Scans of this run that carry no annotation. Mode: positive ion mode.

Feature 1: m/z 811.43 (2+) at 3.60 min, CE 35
308.31	2,
439.27	2,
666.14	16,
667.09	5,
680.11	58,
681.16	11,
722.69	17,
727.65	6,
736.62	100,
737.47	15,
738.12	5,
788.23	18,
789.07	5,
793.20	7,
794.10	2,
994.42	4,
995.51	2,
1065.56	6,
1066.47	4,
1164.60	17,
1165.53	10,
1166.59	4,
1221.54	8,
1222.58	7,
1359.67	2

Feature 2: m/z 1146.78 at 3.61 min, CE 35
665.33	3,
1043.54	5,
1101.39	100,
1102.58	18

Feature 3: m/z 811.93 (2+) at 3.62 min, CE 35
308.37	4,
538.42	4,
666.07	20,
666.87	6,
680.12	80,
681.02	16,
722.65	21,
723.72	9,
727.71	8,
728.60	4,
736.37	89,
737.10	100,
738.01	13,
787.85	13,
788.63	22,
793.22	14,
794.12	7,
994.52	5,
995.64	4,
1065.53	14,
1066.49	8,
1067.65	4,
1164.54	30,
1165.63	20,
1166.63	7,
1221.68	12,
1222.59	9,
1223.66	4

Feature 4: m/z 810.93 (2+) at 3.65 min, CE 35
308.34	3,
538.33	2,
611.41	2,
666.15	18,
667.05	3,
680.15	67,
681.15	13,
722.68	13,
723.57	4,
727.95	5,
736.63	100,
737.59	15,
738.45	2,
787.91	12,
788.61	10,
793.01	3,
793.74	6,
994.51	4,
995.51	3,
1065.51	8,
1066.53	4,
1164.51	22,
1165.62	11,
1166.61	4,
1221.62	9,
1222.68	7

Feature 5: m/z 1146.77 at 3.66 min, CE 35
665.37	5,
892.33	2,
1043.68	5,
1101.49	100,
1102.51	10

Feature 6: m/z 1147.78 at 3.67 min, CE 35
892.51	4,
1043.82	3,
1101.54	100,
1102.57	53

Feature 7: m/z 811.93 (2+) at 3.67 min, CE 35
308.36	2,
456.24	2,
666.10	14,
667.08	3,
680.14	51,
681.15	11,
722.73	12,
727.78	6,
728.59	4,
736.64	100,
737.64	21,
739.00	2,
780.46	2,
788.22	18,
789.26	4,
793.19	8,
994.46	3,
995.55	3,
1065.49	7,
1066.52	4,
1164.57	17,
1165.59	12,
1166.63	5,
1221.59	6,
1222.53	4

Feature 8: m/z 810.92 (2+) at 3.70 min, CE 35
308.23	3,
456.36	2,
666.07	15,
667.07	4,
671.22	3,
679.89	34,
680.53	30,
681.64	4,
722.62	15,
723.61	5,
727.45	3,
728.08	4,
736.64	100,
737.60	18,
788.24	16,
789.25	5,
793.22	5,
794.11	3,
994.35	4,
995.52	3,
1065.44	8,
1066.52	4,
1067.63	2,
1164.64	19,
1165.63	13,
1166.61	3,
1221.58	12,
1222.60	6

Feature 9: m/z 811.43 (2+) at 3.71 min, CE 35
308.25	4,
439.32	4,
658.23	4,
665.83	16,
666.66	17,
667.58	4,
680.09	92,
681.05	20,
722.71	26,
727.64	9,
736.35	100,
737.06	96,
738.06	3,
738.68	4,
788.21	32,
789.03	10,
793.28	13,
794.15	7,
994.53	5,
995.60	4,
1065.51	12,
1066.54	7,
1164.57	30,
1165.57	18,
1166.64	5,
1221.64	13,
1222.72	9,
1223.63	6

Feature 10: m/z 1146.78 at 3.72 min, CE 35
665.41	5,
892.57	3,
1043.66	5,
1083.58	2,
1101.49	100,
1102.47	10

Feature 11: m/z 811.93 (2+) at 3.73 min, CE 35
308.24	5,
456.22	4,
666.15	25,
667.16	5,
679.92	48,
680.58	49,
681.54	5,
722.65	34,
723.64	5,
727.68	11,
728.55	4,
736.40	83,
737.10	100,
738.11	12,
788.14	33,
789.06	6,
792.82	5,
793.51	15,
994.51	7,
995.53	6,
1065.51	11,
1066.59	5,
1164.57	28,
1165.62	20,
1166.64	8,
1221.59	12,
1222.66	9,
1223.68	4

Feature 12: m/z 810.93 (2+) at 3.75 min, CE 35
456.23	3,
538.49	3,
666.11	25,
667.03	4,
680.11	92,
681.13	16,
722.73	28,
723.67	6,
727.73	9,
728.58	4,
736.38	100,
737.08	92,
737.97	8,
787.93	13,
788.61	19,
793.08	8,
793.73	9,
794.54	3,
994.43	11,
995.53	3,
1065.52	14,
1066.53	7,
1164.66	30,
1165.61	17,
1166.67	9,
1221.65	16,
1222.64	9,
1223.55	3

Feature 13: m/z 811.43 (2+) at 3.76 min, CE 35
308.44	4,
538.43	4,
626.43	5,
657.77	6,
665.88	13,
666.61	17,
667.43	4,
680.06	100,
681.08	16,
722.61	16,
723.39	10,
727.60	8,
736.37	83,
737.18	82,
738.47	5,
787.83	9,
788.62	17,
792.79	6,
793.74	9,
1065.54	17,
1066.58	6,
1164.61	27,
1165.63	19,
1166.54	6,
1221.62	11,
1222.67	10,
1223.76	4,
1358.79	6

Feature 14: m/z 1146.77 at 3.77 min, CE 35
665.62	2,
1043.54	6,
1101.48	100,
1102.62	13

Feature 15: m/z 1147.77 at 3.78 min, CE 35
666.57	3,
1043.53	3,
1083.60	2,
1101.47	100,
1102.48	52,
1103.45	2

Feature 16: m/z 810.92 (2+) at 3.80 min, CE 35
308.25	7,
439.31	3,
555.26	3,
666.16	25,
666.99	4,
680.14	100,
681.08	16,
722.67	29,
723.52	6,
727.41	4,
728.06	8,
736.51	98,
737.14	99,
738.14	10,
788.22	34,
793.17	11,
794.00	5,
794.69	3,
994.56	5,
995.55	5,
1065.56	11,
1066.49	8,
1164.55	30,
1165.57	23,
1166.76	5,
1221.62	10,
1222.70	8,
1223.67	4

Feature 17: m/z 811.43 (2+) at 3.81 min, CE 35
308.34	4,
364.25	2,
665.83	8,
666.60	9,
667.51	2,
680.08	62,
681.08	15,
722.42	7,
723.20	12,
727.61	4,
728.31	4,
728.99	2,
736.64	100,
737.58	23,
788.17	17,
789.00	3,
793.25	5,
794.26	4,
994.56	6,
995.50	2,
1065.56	9,
1066.57	4,
1164.54	18,
1165.54	12,
1166.72	5,
1221.66	7,
1222.67	3,
1223.63	4

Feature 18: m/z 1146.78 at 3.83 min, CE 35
892.30	2,
1043.13	4,
1044.66	3,
1083.81	2,
1101.53	100,
1102.60	16

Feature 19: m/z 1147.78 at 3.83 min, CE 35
1043.46	4,
1044.58	4,
1101.48	100,
1102.53	55,
1103.60	3

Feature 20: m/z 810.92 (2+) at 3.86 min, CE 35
308.35	3,
421.39	2,
439.32	2,
456.39	2,
657.65	3,
666.04	12,
666.70	12,
679.81	31,
680.52	38,
681.52	5,
722.62	15,
727.89	4,
736.64	100,
737.61	18,
788.10	15,
789.11	4,
793.60	5,
994.41	4,
995.52	3,
1065.52	6,
1066.54	7,
1164.63	20,
1165.61	9,
1166.70	4,
1221.63	9,
1222.68	3

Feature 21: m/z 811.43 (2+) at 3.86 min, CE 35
538.33	4,
666.11	24,
666.95	6,
671.65	3,
680.11	94,
681.18	17,
713.71	3,
722.66	24,
723.57	6,
727.67	9,
728.62	3,
736.37	86,
737.24	100,
780.50	3,
787.87	15,
788.68	12,
792.92	3,
793.66	14,
994.51	4,
995.45	5,
1065.54	13,
1066.54	5,
1164.58	27,
1165.59	16,
1166.63	5,
1221.59	14,
1222.60	7,
1223.54	3

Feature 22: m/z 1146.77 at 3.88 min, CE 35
665.50	3,
1043.56	9,
1083.67	2,
1101.49	100,
1102.47	14

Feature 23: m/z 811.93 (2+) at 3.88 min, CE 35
308.25	5,
421.32	3,
456.31	4,
666.08	21,
667.16	7,
680.14	91,
681.05	17,
722.64	17,
723.68	5,
727.62	5,
728.62	3,
736.39	90,
737.12	100,
738.06	10,
787.88	12,
788.56	15,
793.62	14,
994.38	8,
995.50	4,
1065.52	11,
1066.57	9,
1164.62	28,
1165.55	18,
1166.60	5,
1167.60	3,
1181.66	3,
1221.54	11,
1222.61	7

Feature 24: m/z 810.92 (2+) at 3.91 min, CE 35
308.18	3,
421.31	3,
439.49	3,
666.17	23,
667.11	5,
680.07	89,
680.97	11,
682.13	3,
722.59	25,
723.70	9,
728.11	7,
736.46	100,
737.13	77,
738.15	9,
788.13	17,
788.97	6,
793.15	10,
794.11	10,
994.51	9,
995.45	3,
1065.53	13,
1066.47	10,
1164.60	28,
1165.62	15,
1166.79	3,
1221.56	11,
1222.64	7,
1223.55	3

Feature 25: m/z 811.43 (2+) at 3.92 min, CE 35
308.24	3,
421.38	3,
538.20	2,
665.94	14,
666.77	8,
679.82	32,
680.53	39,
681.40	3,
722.36	8,
723.15	8,
727.73	8,
728.59	4,
736.66	100,
737.64	20,
780.57	3,
788.20	16,
789.24	4,
793.18	6,
794.00	3,
994.60	5,
1065.59	8,
1066.61	3,
1164.52	20,
1165.52	9,
1166.55	4,
1221.61	10,
1222.64	6,
1223.70	2

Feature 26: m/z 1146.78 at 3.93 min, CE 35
665.37	3,
859.49	2,
892.44	5,
1043.53	7,
1083.56	7,
1101.49	100,
1102.52	16

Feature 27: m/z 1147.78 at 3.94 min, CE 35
665.44	3,
1043.55	2,
1044.66	2,
1083.88	3,
1101.42	100,
1102.48	44

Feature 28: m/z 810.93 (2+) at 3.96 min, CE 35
308.30	4,
439.32	3,
538.34	2,
666.12	18,
667.02	5,
680.16	78,
681.28	12,
722.65	19,
723.51	4,
727.87	5,
736.68	100,
737.51	24,
780.30	3,
788.17	22,
788.96	2,
793.18	8,
794.04	3,
994.42	5,
995.53	4,
1065.55	13,
1066.54	5,
1067.65	2,
1164.67	20,
1165.66	14,
1166.70	5,
1221.50	9,
1222.65	7

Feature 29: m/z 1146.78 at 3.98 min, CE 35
665.26	4,
892.37	3,
1083.58	3,
1101.44	100,
1102.53	10

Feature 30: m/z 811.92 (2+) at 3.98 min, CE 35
308.31	3,
666.16	14,
667.10	4,
671.53	3,
680.15	50,
681.12	12,
682.19	2,
722.67	12,
723.41	3,
727.74	7,
728.58	2,
736.65	100,
737.59	23,
788.18	16,
789.17	5,
792.85	4,
793.81	10,
994.49	4,
1065.59	8,
1066.59	3,
1164.58	19,
1165.57	11,
1166.62	3,
1221.60	6,
1222.67	4

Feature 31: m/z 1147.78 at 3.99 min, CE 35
665.52	3,
1043.53	6,
1101.45	100,
1102.46	49,
1103.59	6

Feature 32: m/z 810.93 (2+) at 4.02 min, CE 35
308.39	5,
456.33	3,
538.42	5,
666.07	24,
666.98	8,
679.88	59,
680.58	55,
681.52	6,
682.46	3,
722.56	20,
723.56	6,
727.61	8,
728.43	8,
736.40	83,
737.07	100,
737.96	9,
787.87	18,
788.62	15,
792.84	6,
793.58	9,
994.54	6,
1065.57	12,
1066.56	8,
1164.53	28,
1165.53	19,
1166.64	6,
1221.61	12,
1222.62	11

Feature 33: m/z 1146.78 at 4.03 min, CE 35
665.37	5,
1043.58	3,
1083.78	3,
1101.49	100,
1102.40	16

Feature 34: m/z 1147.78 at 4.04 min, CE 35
665.42	3,
1043.48	2,
1101.46	100,
1102.48	51,
1103.34	3

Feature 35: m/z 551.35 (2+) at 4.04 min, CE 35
183.16	6,
210.25	8,
211.21	4,
228.23	5,
243.06	5,
324.35	86,
325.40	16,
357.28	3,
389.80	5,
437.54	5,
438.50	6,
468.93	4,
536.35	5,
537.35	3,
632.52	15,
633.36	3,
720.51	5,
760.30	7,
778.28	100,
779.31	31,
780.57	9,
859.54	3,
874.54	12,
891.79	5,
922.60	5,
988.54	17,
989.56	8,
990.58	5

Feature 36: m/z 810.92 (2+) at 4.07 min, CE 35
308.26	2,
456.42	2,
533.40	2,
538.53	2,
657.77	2,
666.10	21,
667.12	2,
680.12	52,
681.08	11,
714.66	2,
722.55	14,
723.53	4,
727.68	5,
736.66	100,
737.55	16,
788.18	16,
789.10	5,
793.27	8,
794.16	3,
994.53	4,
995.40	2,
1065.60	8,
1066.59	4,
1164.56	19,
1165.61	11,
1166.70	3,
1221.60	7,
1222.67	7

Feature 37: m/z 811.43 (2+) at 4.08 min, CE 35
308.29	4,
439.11	3,
666.20	19,
680.15	64,
681.21	10,
682.30	2,
722.68	17,
723.59	3,
727.81	9,
728.71	5,
736.65	100,
737.60	24,
787.89	6,
788.52	12,
793.46	10,
794.42	2,
994.51	3,
995.51	3,
1065.54	11,
1066.47	3,
1067.62	3,
1164.56	20,
1165.50	13,
1166.70	3,
1221.56	7,
1222.76	5,
1223.69	3

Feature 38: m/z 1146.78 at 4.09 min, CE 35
1043.39	2,
1083.84	3,
1101.47	100,
1102.55	10

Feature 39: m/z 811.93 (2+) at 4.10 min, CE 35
308.23	3,
666.15	11,
667.06	3,
671.38	2,
679.81	22,
680.53	28,
681.42	4,
722.71	17,
727.83	5,
736.62	100,
737.59	17,
788.13	17,
789.10	4,
793.15	8,
794.00	5,
994.62	5,
1065.53	6,
1066.55	4,
1164.57	15,
1165.62	9,
1166.73	4,
1221.64	7,
1222.61	4,
1223.53	3

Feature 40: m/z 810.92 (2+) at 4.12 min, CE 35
308.34	4,
456.24	3,
666.05	23,
667.10	4,
679.83	45,
680.50	61,
681.35	6,
722.61	32,
723.55	8,
727.61	6,
736.38	84,
737.09	100,
738.30	8,
779.66	3,
788.11	27,
789.14	6,
793.67	10,
794.57	3,
994.53	5,
995.50	3,
1065.58	14,
1066.67	6,
1164.58	24,
1165.64	22,
1166.70	6,
1221.72	15,
1222.65	6,
1360.86	3

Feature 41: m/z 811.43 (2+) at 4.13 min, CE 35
308.34	4,
538.29	4,
666.19	37,
667.17	10,
679.84	64,
680.58	62,
681.59	6,
722.75	25,
723.65	7,
727.62	9,
728.52	4,
736.36	100,
737.11	98,
737.93	11,
780.24	5,
788.26	32,
789.19	6,
793.20	12,
793.95	8,
994.54	4,
1065.63	15,
1066.63	7,
1164.59	32,
1165.59	22,
1166.69	8,
1221.57	16,
1222.56	8,
1223.94	4

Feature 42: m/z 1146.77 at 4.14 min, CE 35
665.31	3,
892.21	3,
1043.44	9,
1083.80	3,
1101.52	100,
1102.51	17

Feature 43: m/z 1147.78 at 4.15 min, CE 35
665.69	4,
893.56	3,
1044.49	4,
1101.51	100,
1102.55	55,
1103.53	3

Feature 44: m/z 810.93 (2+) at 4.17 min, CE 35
308.21	6,
666.15	34,
667.07	7,
679.85	87,
680.63	77,
722.67	37,
723.64	5,
727.78	14,
728.66	5,
736.38	100,
737.09	93,
737.97	14,
788.31	31,
789.29	7,
793.06	4,
793.71	18,
794.57	4,
994.45	9,
995.57	4,
1065.49	20,
1066.55	9,
1136.55	5,
1164.61	41,
1165.57	17,
1166.61	6,
1221.62	19,
1222.78	11,
1223.79	5

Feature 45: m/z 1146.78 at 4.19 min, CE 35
665.26	3,
1043.54	5,
1044.71	2,
1100.80	3,
1101.45	100,
1102.55	17

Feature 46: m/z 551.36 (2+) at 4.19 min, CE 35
210.25	10,
211.10	6,
324.35	99,
325.40	11,
380.76	5,
438.43	10,
468.66	4,
470.11	5,
495.01	14,
499.87	6,
531.82	7,
536.40	8,
539.60	5,
540.87	4,
566.38	7,
569.40	4,
631.97	7,
632.84	6,
720.47	7,
760.15	5,
778.35	100,
779.34	41,
780.62	8,
859.33	25,
860.17	7,
876.87	4,
988.58	19,
989.51	10

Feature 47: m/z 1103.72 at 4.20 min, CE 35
339.25	9,
391.36	6,
485.41	13,
486.38	15,
487.42	13,
504.38	11,
536.29	6,
598.59	13,
607.51	11,
608.47	4,
632.42	5,
637.51	4,
647.39	28,
648.45	9,
665.38	100,
666.45	53,
667.46	13,
745.52	5,
746.31	5,
835.53	9,
859.53	4,
892.45	21,
893.50	7,
1043.51	58,
1044.45	21,
1045.80	5,
1083.83	25,
1084.82	21

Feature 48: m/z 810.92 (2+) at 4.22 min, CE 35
308.33	6,
609.34	4,
665.89	14,
666.58	21,
679.85	50,
680.58	61,
681.59	7,
722.58	22,
723.50	5,
727.71	11,
728.54	5,
736.38	94,
737.15	100,
779.35	4,
780.49	4,
788.24	22,
789.00	9,
793.28	12,
794.18	5,
994.56	6,
995.69	5,
1065.52	11,
1066.57	7,
1164.57	32,
1165.56	20,
1166.69	6,
1221.66	12,
1222.67	11

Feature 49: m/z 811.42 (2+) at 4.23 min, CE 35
308.27	6,
609.37	4,
666.16	29,
667.06	8,
680.11	100,
681.14	19,
722.67	27,
723.46	4,
727.56	12,
728.47	4,
736.38	90,
737.15	93,
738.06	5,
787.93	16,
788.57	16,
793.49	18,
794.53	5,
994.55	7,
995.57	5,
1065.47	11,
1066.61	6,
1067.57	4,
1164.59	31,
1165.58	20,
1166.67	7,
1221.63	14,
1222.63	8,
1223.67	5

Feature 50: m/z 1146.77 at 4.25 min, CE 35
665.44	9,
1043.46	6,
1083.83	2,
1101.44	100,
1102.52	15

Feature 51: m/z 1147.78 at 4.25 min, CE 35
665.42	2,
666.44	2,
1043.48	4,
1044.49	2,
1100.89	5,
1101.51	100,
1102.49	38,
1103.57	5

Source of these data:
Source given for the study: Solanum melongena
MS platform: LTQ-FT (Thermo Fisher Scientific)
This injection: organism: Solanum melongena; tissue: flesh of fruit; cultivar: Senryounigou
Study: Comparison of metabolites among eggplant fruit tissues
